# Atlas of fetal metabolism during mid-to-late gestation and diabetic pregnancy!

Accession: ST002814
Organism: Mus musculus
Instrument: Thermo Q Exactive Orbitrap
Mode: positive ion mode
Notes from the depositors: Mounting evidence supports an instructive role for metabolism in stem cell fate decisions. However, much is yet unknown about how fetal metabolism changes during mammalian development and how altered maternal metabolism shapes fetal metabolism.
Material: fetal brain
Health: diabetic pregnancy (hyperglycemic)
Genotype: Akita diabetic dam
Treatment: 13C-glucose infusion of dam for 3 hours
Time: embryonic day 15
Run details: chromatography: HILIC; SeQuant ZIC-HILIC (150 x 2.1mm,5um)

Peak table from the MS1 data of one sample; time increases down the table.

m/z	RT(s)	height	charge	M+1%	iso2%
482.7509	1122	1.0e4	-	-	-
144.8818	1122	1.0e4	-	-	-
625.7281	1122	1.0e4	-	-	-
766.6434	1122	8.6e3	-	-	-
246.8813	1122	6.6e3	-	-	-
122.9455	1125	1.4e5	-	-	-
444.7950	1125	4.9e4	-	-	-
80.9543	1125	4.8e4	-	-	-
160.9551	1125	3.4e4	-	-	-
706.7070	1125	2.2e4	-	-	-
157.9793	1125	1.9e4	-	-	-
94.9265	1125	1.7e4	-	-	-
273.0728	1125	1.6e4	-	-	-
446.7928	1125	1.6e4	-	-	-
124.9436	1125	1.3e4	-	-	-
683.6934	1125	1.1e4	-	-	-
384.7926	1125	1.1e4	-	-	-
582.7066	1125	1.1e4	-	-	-
733.6705	1125	9.8e3	-	-	-
508.7939	1125	9.4e3	-	-	-
708.7057	1125	9.2e3	-	-	-
694.6826	1125	8.9e3	-	-	-
946.5723	1125	8.6e3	-	-	-
546.7493	1125	8.2e3	-	-	-
602.7148	1125	7.4e3	-	-	-
322.8572	1129	1.9e5	-	-	-
176.9370	1129	5.5e4	-	-	-
606.7515	1129	5.3e4	-	-	-
324.8550	1129	4.7e4	-	-	-
94.9544	1129	4.4e4	-	-	-
338.8053	1129	4.0e4	-	-	-
644.7074	1129	3.7e4	-	-	-
94.9193	1129	3.6e4	-	-	-
176.8108	1129	3.4e4	-	-	-
722.6808	1129	3.3e4	-	-	-
94.9393	1129	3.0e4	-	-	-
506.7955	1129	2.5e4	-	-	-
744.6631	1129	2.5e4	-	-	-
544.7515	1129	2.2e4	-	-	-
346.8369	1129	2.0e4	-	-	-
608.7496	1129	2.0e4	-	-	-
562.7231	1129	1.5e4	-	-	-
862.5927	1129	1.5e4	-	-	-
824.6360	1129	1.5e4	-	-	-
944.5758	1129	1.4e4	-	-	-
176.8581	1129	1.2e4	-	-	-
784.6486	1129	1.2e4	-	-	-
178.9359	1129	1.2e4	-	-	-
250.1555	1129	1.2e4	-	-	-
178.9024	1129	1.2e4	-	-	-
846.6173	1129	1.1e4	-	-	-
351.1305	1129	9.3e3	-	-	-
340.8034	1129	9.1e3	-	-	-
591.7245	1129	9.1e3	-	-	-
734.6705	1129	8.7e3	-	-	-
159.9585	1129	8.7e3	-	-	-
167.1063	1129	6.9e3	-	-	-
342.1690	1129	6.2e3	-	-	-
360.8129	1132	1.9e5	-	-	-
438.7872	1132	1.5e5	-	-	-
218.8655	1132	1.2e5	-	-	-
180.8711	1132	1.1e5	-	-	-
288.0061	1132	1.0e5	1	7	18
460.7689	1132	9.5e4	-	-	-
234.8394	1132	9.4e4	-	-	-
79.9902	1132	9.3e4	-	-	-
622.7253	1132	9.1e4	1	11	45
243.9800	1132	8.7e4	-	-	-
300.8108	1132	8.5e4	-	-	-
538.7433	1132	8.0e4	-	-	-
316.7846	1132	8.0e4	-	-	-
422.8132	1132	7.7e4	-	-	-
262.8551	1132	7.2e4	-	-	-
277.0941	1132	7.2e4	1	14	13
522.7694	1132	6.9e4	-	-	-
398.7689	1132	6.1e4	-	-	-
198.9224	1132	5.9e4	-	-	-
240.8732	1132	5.4e4	-	-	-
660.6809	1132	5.1e4	1	22	57
232.0398	1132	4.9e4	-	-	-
354.7790	1132	4.8e4	-	-	-
414.7430	1132	4.5e4	-	-	-
478.7411	1132	4.5e4	-	-	-
640.6977	1132	4.3e4	1	32	50
540.7414	1132	4.0e4	-	-	-
160.8463	1132	3.9e4	-	-	-
760.6371	1132	3.8e4	-	-	-
462.7670	1132	3.6e4	-	-	-
370.7531	1132	3.4e4	-	-	-
160.8787	1132	3.4e4	-	-	-
524.7675	1132	2.8e4	-	-	-
194.8766	1132	2.8e4	-	-	-
822.6372	1132	2.8e4	-	-	-
160.8941	1132	2.5e4	-	-	-
98.9261	1132	2.4e4	-	-	-
421.1723	1132	2.4e4	-	-	-
222.9014	1132	2.3e4	-	-	-
424.8111	1132	2.3e4	-	-	-
160.9250	1132	2.2e4	-	-	-
280.8272	1132	2.2e4	-	-	-
762.6357	1132	2.1e4	-	-	-
724.6797	1132	2.1e4	-	-	-
400.7670	1132	2.1e4	-	-	-
164.8974	1132	2.1e4	-	-	-
81.9883	1132	1.7e4	-	-	-
782.6173	1132	1.6e4	-	-	-
498.7249	1132	1.5e4	-	-	-
746.6618	1132	1.5e4	-	-	-
178.8467	1132	1.5e4	-	-	-
598.6804	1132	1.5e4	-	-	-
356.7769	1132	1.4e4	-	-	-
318.7826	1132	1.4e4	-	-	-
89.0690	1132	1.4e4	-	-	-
806.6628	1132	1.4e4	-	-	-
143.9266	1132	1.4e4	-	-	-
245.9785	1132	1.4e4	-	-	-
750.6441	1132	1.3e4	-	-	-
691.6808	1132	1.3e4	-	-	-
960.5487	1132	1.3e4	-	-	-
840.6107	1132	1.3e4	-	-	-
626.7240	1132	1.3e4	-	-	-
649.6891	1132	1.2e4	-	-	-
112.9313	1132	1.2e4	-	-	-
178.8650	1132	1.2e4	-	-	-
726.6819	1132	1.1e4	-	-	-
753.6482	1132	1.1e4	-	-	-
220.8636	1132	1.1e4	-	-	-
703.6703	1132	1.0e4	-	-	-
380.7830	1132	1.0e4	-	-	-
351.0984	1132	9.7e3	-	-	-
436.7239	1132	9.5e3	-	-	-
599.7115	1132	9.0e3	-	-	-
160.9100	1132	9.0e3	-	-	-
78.9377	1132	8.5e3	-	-	-
228.8851	1132	8.4e3	-	-	-
680.6527	1132	7.8e3	-	-	-
280.8436	1132	7.0e3	-	-	-
743.6577	1132	6.9e3	-	-	-
118.0511	1132	6.9e3	-	-	-
476.7431	1135	1.0e5	-	-	-
638.6991	1135	8.8e4	-	-	-
440.7852	1135	5.8e4	-	-	-
362.8107	1135	5.6e4	-	-	-
94.9201	1135	4.5e4	-	-	-
176.8688	1135	4.5e4	-	-	-
172.9191	1135	4.2e4	-	-	-
676.6546	1135	4.0e4	-	-	-
560.7250	1135	3.6e4	-	-	-
576.6989	1135	2.9e4	-	-	-
254.8644	1135	2.7e4	-	-	-
678.6536	1135	2.5e4	-	-	-
153.9575	1135	2.5e4	-	-	-
94.9269	1135	2.5e4	-	-	-
137.9801	1135	2.4e4	-	-	-
838.6108	1135	2.2e4	-	-	-
416.7410	1135	2.1e4	-	-	-
160.8955	1135	2.0e4	-	-	-
740.6534	1135	2.0e4	1	66	81
844.6192	1135	1.9e4	-	-	-
198.8981	1135	1.8e4	-	-	-
176.8852	1135	1.7e4	-	-	-
692.6801	1135	1.6e4	-	-	-
798.5921	1135	1.5e4	-	-	-
250.0067	1135	1.4e4	-	-	-
711.6580	1135	1.4e4	-	-	-
420.7511	1135	1.3e4	-	-	-
81.0175	1135	1.3e4	-	-	-
94.9336	1135	1.3e4	-	-	-
578.6969	1135	1.3e4	-	-	-
792.6359	1135	1.3e4	-	-	-
842.6134	1135	1.3e4	-	-	-
611.7017	1135	1.2e4	-	-	-
372.7509	1135	1.1e4	-	-	-
650.6891	1135	1.1e4	-	-	-
878.5647	1135	1.1e4	-	-	-
962.5464	1135	1.0e4	-	-	-
160.9284	1135	1.0e4	-	-	-
633.7158	1135	1.0e4	-	-	-
882.5730	1135	9.9e3	-	-	-
682.6621	1135	9.9e3	-	-	-
719.6441	1135	9.9e3	-	-	-
302.8090	1135	9.3e3	-	-	-
698.6357	1135	9.1e3	-	-	-
236.8375	1135	9.1e3	-	-	-
924.5896	1135	9.1e3	-	-	-
618.6889	1135	8.5e3	-	-	-
138.9366	1135	7.7e3	-	-	-
898.5472	1135	7.7e3	-	-	-
96.9533	1135	7.7e3	-	-	-
802.6264	1135	7.3e3	-	-	-
240.8862	1135	7.2e3	-	-	-
811.6127	1135	7.1e3	-	-	-
176.8995	1139	5.0e4	-	-	-
94.9405	1139	3.6e4	-	-	-
738.6543	1139	2.7e4	-	-	-
176.8825	1139	2.4e4	-	-	-
860.5937	1139	2.1e4	1	38	-
776.6104	1139	1.7e4	-	-	-
876.5669	1139	1.4e4	-	-	-
702.6703	1139	1.2e4	-	-	-
